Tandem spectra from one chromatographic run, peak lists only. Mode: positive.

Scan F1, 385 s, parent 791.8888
789.0434[88], 786.5940[58], 650.5217[610], 649.5246[103], 602.5236[58], 185.0773[147], 184.0732[999], 125.0006[41]

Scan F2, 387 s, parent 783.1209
780.0928[25], 496.3418[27], 185.0747[30], 184.0731[999], 124.9994[57]

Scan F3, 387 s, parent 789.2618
787.5977[207], 710.4574[196], 660.9391[505], 552.3445[87], 552.3196[173], 531.5422[85], 528.3355[846], 478.3341[81], 472.2497[160], 186.0769[552], 185.0727[418], 184.0711[999], 125.0037[165]

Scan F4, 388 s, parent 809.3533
807.0211[50], 185.0762[110], 184.0731[999], 124.9999[38]

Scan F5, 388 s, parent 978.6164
978.6112[179], 784.5833[999], 184.0726[113]

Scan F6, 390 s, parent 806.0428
803.0688[95], 792.5939[118], 786.5790[70], 784.5870[246], 784.5626[70], 747.4894[92], 651.5316[64], 623.5013[84], 185.0762[63], 184.0737[999]

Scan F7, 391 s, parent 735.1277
732.2537[34], 185.0769[23], 184.0741[999], 125.0007[57], 86.0994[26]

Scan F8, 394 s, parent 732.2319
714.5920[36], 185.0765[39], 184.0734[999], 125.0007[57], 86.0980[21]

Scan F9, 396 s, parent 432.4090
166.0942[364], 165.0919[999], 137.0960[35], 71.0920[56], 55.0599[28]

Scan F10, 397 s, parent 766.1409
760.5849[999], 625.5121[178], 580.5419[84], 577.5109[130], 504.3437[44], 496.3413[150], 478.3216[54], 186.0786[47], 185.0762[74], 184.8590[90], 184.7740[47], 184.0744[968], 166.0629[76], 125.0019[243]

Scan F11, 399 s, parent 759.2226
740.6346[28], 740.6160[24], 185.0759[112], 184.0731[999], 125.0006[39]

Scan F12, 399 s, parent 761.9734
759.1738[56], 185.0760[287], 184.0738[999], 125.0005[83], 86.0985[35]

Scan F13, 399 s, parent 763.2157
761.5911[28], 760.1755[27], 186.0775[115], 185.0761[323], 184.0734[999], 125.0002[70], 86.0984[23]

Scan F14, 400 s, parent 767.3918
626.5195[999], 625.5236[153], 581.5460[45], 185.0731[30], 184.0727[282]

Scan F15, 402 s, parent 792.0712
792.0710[99], 716.5582[188], 651.5350[962], 650.5472[179], 479.3362[154], 186.0810[126], 184.0736[999], 86.1010[159]

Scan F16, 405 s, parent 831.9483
813.6466[88], 811.6300[59], 811.5978[59], 772.5775[29], 648.5681[367], 186.0850[42], 185.0780[91], 184.0731[999], 124.9968[46]

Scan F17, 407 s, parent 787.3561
785.1194[25], 185.0769[88], 184.0743[999], 125.0005[49]

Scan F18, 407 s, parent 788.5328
786.1104[53], 186.0775[118], 185.0767[305], 184.0739[999], 125.0003[39]

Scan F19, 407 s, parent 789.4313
187.0788[28], 186.0785[222], 185.0768[382], 184.0737[999], 125.0015[49], 86.0989[22]

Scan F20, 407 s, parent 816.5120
810.6645[25], 810.5966[999], 627.5229[44], 526.3221[29], 524.3665[136], 506.3559[68], 186.2074[21], 185.0830[30], 184.8564[23], 184.0735[711], 166.0619[33], 125.0010[143]

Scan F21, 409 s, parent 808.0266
788.5992[203], 787.6406[129], 787.6020[819], 787.4752[41], 786.6434[122], 786.6041[699], 652.5426[492], 185.0803[66], 184.0735[999], 124.9998[32]

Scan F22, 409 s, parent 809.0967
805.9855[82], 789.6182[32], 787.6221[129], 749.5502[32], 749.5057[848], 625.5157[745], 603.5354[184], 184.0906[133], 184.0739[999], 146.9833[117], 124.9990[75]

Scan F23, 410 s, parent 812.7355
810.0328[97], 186.0785[148], 185.0771[366], 184.0746[999], 125.0009[44]

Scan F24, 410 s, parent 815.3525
759.5821[62], 674.5300[29], 506.3555[162], 187.0893[77], 186.0800[201], 185.0778[483], 184.0740[999], 125.0004[34], 86.0948[32]

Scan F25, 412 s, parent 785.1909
603.5442[27], 503.3264[26], 502.3203[57], 185.0773[47], 184.0737[999], 125.0017[52], 86.0978[34]

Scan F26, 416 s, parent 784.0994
642.5487[20], 630.5445[60], 629.5266[30], 628.5377[30], 185.0766[115], 184.0736[999], 125.0003[43]

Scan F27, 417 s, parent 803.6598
803.6558[999], 785.6627[24], 745.5896[126], 744.5992[15], 604.5359[7], 465.3450[7], 185.0769[20], 184.0733[301], 124.9989[7]

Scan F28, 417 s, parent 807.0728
807.0801[207], 804.0493[103], 786.5942[307], 623.5600[46], 185.0766[75], 184.0732[999], 125.0012[173]

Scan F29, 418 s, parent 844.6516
786.6001[999], 785.5449[38], 184.0737[268]

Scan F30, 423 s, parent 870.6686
870.6667[187], 812.6158[999], 184.0734[130]

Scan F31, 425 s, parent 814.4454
812.0367[49], 186.0778[80], 185.0766[261], 184.0737[999], 125.0007[31]

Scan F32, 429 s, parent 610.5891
610.5847[999], 593.5058[307], 575.4901[525], 534.5326[250], 339.2819[166], 338.2794[110], 313.2528[85], 312.2608[234], 311.2524[64], 264.2667[251], 133.1031[42], 81.0765[43], 59.0640[463], 57.0385[36]

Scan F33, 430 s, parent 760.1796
741.6290[45], 185.0759[20], 184.0741[999], 125.0001[44]

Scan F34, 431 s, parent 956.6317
956.6270[260], 762.6000[999], 184.0724[119]

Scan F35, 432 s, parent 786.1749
767.6422[33], 184.0738[999], 124.9998[39]

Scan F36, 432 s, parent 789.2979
787.1190[48], 786.1165[29], 185.0763[82], 184.0738[999], 125.0005[49], 86.0986[24]

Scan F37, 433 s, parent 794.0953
794.0989[639], 791.5631[91], 735.5168[44], 666.2904[21], 653.5498[999], 558.5570[38], 504.3332[36], 262.2552[69], 187.0862[22], 186.0775[69], 185.0732[58], 184.0734[506], 125.0075[63]

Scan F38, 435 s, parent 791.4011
789.6082[32], 789.1205[48], 788.6113[366], 605.5522[31], 524.3691[35], 506.3662[40], 186.0781[160], 185.0764[208], 184.0737[999], 124.9996[69]

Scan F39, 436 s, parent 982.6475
982.6442[179], 788.6159[999], 184.0737[107]

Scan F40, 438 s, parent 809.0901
751.5242[60], 749.5612[999], 748.5718[50], 748.5588[125], 628.5972[123], 625.6013[119], 625.5721[533], 625.5065[68], 624.5543[68], 185.0833[45], 184.0748[586], 146.9833[44]

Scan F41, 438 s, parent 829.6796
829.6719[999], 827.0524[7], 827.0268[7], 811.6795[9], 688.5757[13], 445.3238[18], 444.3205[18], 386.2756[29], 385.2745[33], 186.0827[6], 185.0758[9], 184.0738[230], 86.0993[6]

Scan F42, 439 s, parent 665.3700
665.3757[123], 623.3221[297], 605.3142[999], 567.2725[187], 567.2476[80], 549.2490[148], 335.1768[142], 297.1349[33], 279.1152[130], 271.2076[47], 271.1929[24], 215.1422[62], 213.1613[35], 159.0813[36]

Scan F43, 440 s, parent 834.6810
831.9572[56], 776.6130[29], 775.5803[999], 774.5771[122], 651.5861[551], 651.5300[48], 650.5801[152], 184.0736[207]

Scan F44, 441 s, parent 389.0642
389.0622[46], 371.0530[199], 329.0131[22], 195.0363[999], 152.9904[31], 134.9790[52], 116.9688[318]

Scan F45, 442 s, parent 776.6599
776.6548[999], 774.2258[11], 758.6419[10], 733.5196[15], 635.5415[8], 392.2914[10], 385.2768[18], 186.0782[32], 185.0769[61], 184.0745[287]

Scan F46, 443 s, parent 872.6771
814.6311[999], 184.0738[195]

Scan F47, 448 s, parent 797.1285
797.1254[315], 794.1227[80], 767.5662[59], 738.5507[58], 737.5626[999], 736.5516[130], 655.5842[54], 613.5701[653], 612.5693[66], 603.0464[178], 603.0244[261], 185.0778[103], 184.0737[833], 125.0043[79]

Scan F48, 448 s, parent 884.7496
884.7523[999], 854.6153[22], 826.6678[182], 826.6171[19], 825.6556[36], 824.6091[35], 813.6815[37], 813.6561[20], 787.6191[27], 690.5167[16], 302.1472[16], 198.0871[26], 184.0738[37], 86.0977[51]

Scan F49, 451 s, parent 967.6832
773.6384[999], 772.6239[85], 184.0737[145]

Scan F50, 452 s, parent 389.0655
389.0675[46], 371.0567[177], 195.0361[999], 152.9901[25], 134.9786[46], 116.9687[365]

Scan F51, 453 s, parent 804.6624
804.6506[999], 786.6533[6], 746.6088[24], 745.4778[25], 621.6083[7], 621.4854[12], 387.2912[7], 186.0777[8], 185.0773[25], 184.0737[142]

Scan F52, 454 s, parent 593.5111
593.5085[672], 575.5933[34], 575.5577[300], 575.5023[999], 575.4698[43], 339.3059[106], 339.2893[150], 337.2750[306], 313.2749[373], 311.2669[51], 311.2542[165], 281.2668[36], 263.2553[174], 262.2507[140]

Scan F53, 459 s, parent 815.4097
813.6837[70], 812.0757[31], 797.6761[28], 796.6781[41], 750.5746[41], 626.5784[53], 186.0798[38], 185.0769[251], 184.0736[999], 125.0012[54]

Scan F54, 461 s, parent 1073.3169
1038.2955[860], 1038.2627[369], 503.1110[103], 503.0873[51], 446.1222[258], 445.1175[611], 429.1007[95], 429.0908[237], 372.1073[529], 371.1009[999], 356.0710[360], 355.0647[553], 342.0219[85], 282.0663[269]

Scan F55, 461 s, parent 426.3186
426.3205[999], 417.3177[326], 411.3121[43], 374.3723[14], 361.3659[27], 264.2686[241], 222.0201[16], 184.0729[67], 162.9480[221], 118.9202[15], 86.1039[20], 69.0718[12]

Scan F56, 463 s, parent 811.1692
811.1639[50], 809.6660[125], 751.5900[999], 750.5701[48], 627.6229[191], 627.5872[317], 627.5712[74], 626.5792[66], 339.2874[43], 184.0739[114], 146.9801[100]

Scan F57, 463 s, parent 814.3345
812.1088[27], 811.1130[34], 811.0752[24], 796.6688[39], 795.6674[50], 185.0774[81], 184.0740[999], 125.0006[50]

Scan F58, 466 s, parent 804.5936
804.5842[999], 802.0690[13], 761.5410[25], 746.6000[12], 745.4782[43], 744.6242[22], 663.5685[58], 621.4837[39], 508.2789[14], 420.3248[86], 385.2733[171], 186.0768[17], 185.0769[20], 184.0736[134]

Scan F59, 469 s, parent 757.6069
755.1898[69], 739.5794[166], 716.4469[68], 616.5778[442], 421.3278[411], 420.3516[91], 420.3214[469], 365.2982[60], 339.2918[76], 338.2776[999], 337.3014[41], 337.2736[924], 184.0714[39], 149.1335[54]

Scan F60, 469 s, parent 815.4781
813.0868[31], 186.0788[33], 185.0754[92], 184.0737[999], 124.9999[24]

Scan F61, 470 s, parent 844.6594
844.6660[999], 837.6780[18], 815.1140[8], 814.6188[21], 788.6064[24], 786.6036[342], 785.5389[19], 779.6394[10], 682.6384[53], 664.6245[17], 646.6138[20], 186.0769[15], 185.0755[25], 184.0731[161]

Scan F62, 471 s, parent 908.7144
908.7169[166], 876.6738[94], 850.6641[999], 850.5939[27], 848.6304[31], 490.3469[37], 184.0735[211]

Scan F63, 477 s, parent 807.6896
807.6887[999], 805.0298[12], 748.6162[256], 748.5638[9], 748.5039[13], 666.5952[14], 624.6224[116], 624.5018[15], 618.6132[12], 594.6146[12], 420.3247[15], 388.2917[20], 361.2792[12], 184.0739[73]

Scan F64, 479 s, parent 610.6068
575.4945[999], 313.2685[123], 59.0614[53]

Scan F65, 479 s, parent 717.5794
717.5820[999], 708.5644[29], 638.5469[9], 504.2733[24], 420.3488[22], 420.3191[121], 411.3110[7], 339.2952[13], 339.2835[20], 313.2805[10], 264.2767[29], 184.0975[20], 184.0707[10]

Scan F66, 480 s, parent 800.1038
800.1064[999], 778.6062[726], 619.6180[555], 600.6216[182], 412.0472[302], 217.0212[329], 184.0889[151], 184.0731[691]

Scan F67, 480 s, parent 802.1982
800.6676[25], 799.1530[29], 184.0736[999], 125.0016[48]

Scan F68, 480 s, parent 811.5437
811.5427[705], 809.0261[89], 793.6713[835], 752.5908[206], 631.6233[327], 630.6232[80], 628.5963[80], 617.5527[154], 617.5092[999], 613.6139[92], 262.2529[143], 217.0179[556], 185.0772[78], 184.0730[630]

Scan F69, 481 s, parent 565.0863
565.0839[53], 371.0540[999], 353.0428[25], 329.0077[143], 310.9952[60], 237.0854[21], 195.0359[258], 116.9674[35]

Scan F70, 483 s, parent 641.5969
624.5536[156], 623.5452[57], 606.5441[999], 605.5475[53], 604.6397[50], 604.5807[44], 604.5454[41], 603.5308[224], 342.2987[283], 341.2945[464], 340.2914[468], 339.2907[574], 266.2586[42], 195.0365[45]

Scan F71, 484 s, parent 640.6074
623.5550[69], 605.5400[999], 604.5359[31], 603.5374[26], 341.2958[224], 340.2918[402], 339.2891[189]

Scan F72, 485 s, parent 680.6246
663.4747[136], 663.4434[999], 644.5242[321], 607.3908[364], 603.5853[78], 551.3338[223], 551.3135[99], 439.2058[133], 427.0041[98], 383.1371[93], 339.2895[126], 60.0873[98], 59.0734[91], 59.0639[560]

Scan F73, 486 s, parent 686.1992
686.1997[999], 431.0885[177], 430.0886[58], 429.0892[155], 373.0967[23], 357.0772[91], 356.0648[23], 355.0673[36], 343.0131[58], 342.0131[39], 341.0151[120], 297.1034[21], 281.0504[25], 221.0857[68]

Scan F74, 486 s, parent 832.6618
830.0115[70], 826.6884[52], 773.5387[59], 773.5080[589], 670.6575[252], 669.6548[186], 668.6530[94], 652.6609[154], 652.6415[83], 651.6430[133], 649.5150[661], 627.5309[51], 185.0754[100], 184.0738[999]

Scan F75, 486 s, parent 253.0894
253.0880[84], 195.0366[999], 152.9896[26], 134.9793[40], 116.9691[770], 114.9533[40], 88.9404[40], 59.0647[404]

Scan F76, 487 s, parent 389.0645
389.0652[51], 371.0556[154], 195.0366[999], 152.9893[26], 134.9791[46], 116.9689[330]

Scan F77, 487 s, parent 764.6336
764.6320[999], 623.5181[61], 579.5358[805], 575.5143[122], 575.4956[70], 491.4009[39], 491.3770[262], 467.3768[141], 467.3611[37], 465.3559[103], 385.2722[51], 306.2784[67], 253.2509[33], 184.0700[63]

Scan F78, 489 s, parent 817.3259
817.3311[27], 815.7158[41], 814.1541[23], 799.6968[22], 798.6883[93], 186.0764[22], 185.0749[174], 184.0736[999], 125.0007[38]

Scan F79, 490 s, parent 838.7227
836.0270[37], 779.6099[999], 778.6051[91], 655.6174[505], 654.6130[74]

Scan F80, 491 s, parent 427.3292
427.3274[999], 418.3258[388], 264.2769[80], 222.0235[55], 185.1182[50], 184.0727[33], 162.9469[110]

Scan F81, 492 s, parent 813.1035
264.2689[999], 185.0837[836], 184.0813[834]

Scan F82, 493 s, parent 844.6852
844.6750[999], 838.7003[8], 837.7077[37], 837.6724[80], 786.6281[21], 786.5952[79], 778.6048[297], 654.6106[221], 652.5417[16], 632.6235[15], 614.6294[22], 186.0789[8], 185.0775[10], 184.0736[135]

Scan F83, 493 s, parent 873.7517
873.7502[109], 815.6982[999], 814.5679[26], 184.0730[201]

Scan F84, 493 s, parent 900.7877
900.7857[999], 897.8522[10], 841.6080[425], 829.7134[56], 717.6158[94], 695.6316[25], 198.0890[28], 184.0736[11], 86.0987[51]

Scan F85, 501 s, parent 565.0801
565.0862[53], 371.0550[999], 353.0453[32], 329.0067[134], 310.9991[51], 268.9470[29], 195.0367[271], 116.9684[47]

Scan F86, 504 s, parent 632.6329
632.6281[999], 630.6254[27], 614.6451[11], 614.6114[85], 602.6127[18], 283.2871[24], 282.3003[12], 282.2802[42], 267.3344[9], 266.2764[28], 265.2711[91], 264.2676[263], 253.2707[23], 252.2686[26]

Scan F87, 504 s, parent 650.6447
650.6378[532], 632.6287[999], 631.6171[32], 614.6174[147], 284.2938[46], 283.2869[30], 282.2790[21], 266.2724[31], 265.2739[98], 264.2690[269], 253.2746[24]

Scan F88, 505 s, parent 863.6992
863.6915[999], 860.9418[34], 830.7321[9], 804.6546[39], 804.6217[127], 680.6292[128], 671.5993[16], 670.6346[16], 611.4249[19], 611.4129[11], 597.2343[15], 585.2307[28], 185.0768[21], 184.0738[84]

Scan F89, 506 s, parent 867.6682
867.6768[999], 863.6840[47], 808.6074[212], 782.5494[12], 770.6406[47], 684.6173[28], 680.6333[11], 673.6234[86], 673.5199[22], 672.6082[30], 670.6127[11], 615.4060[5], 580.5402[21], 184.0738[65]

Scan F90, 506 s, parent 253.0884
253.0889[91], 195.0361[999], 152.9897[32], 134.9789[60], 116.9689[842], 114.9530[33], 88.9389[31], 59.0645[433]

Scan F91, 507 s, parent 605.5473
605.5438[197], 603.6693[52], 587.5940[289], 575.5955[116], 341.3640[34], 340.3593[39], 283.2827[120], 282.2794[162], 265.2715[754], 264.2683[999], 253.2702[45], 252.2677[92], 250.2507[45], 236.2365[42]

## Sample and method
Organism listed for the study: Homo sapiens/Rattus norvegicus
Study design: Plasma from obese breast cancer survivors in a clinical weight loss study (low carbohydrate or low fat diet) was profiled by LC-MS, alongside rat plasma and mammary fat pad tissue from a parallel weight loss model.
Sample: method: QTOF positive mode
Project: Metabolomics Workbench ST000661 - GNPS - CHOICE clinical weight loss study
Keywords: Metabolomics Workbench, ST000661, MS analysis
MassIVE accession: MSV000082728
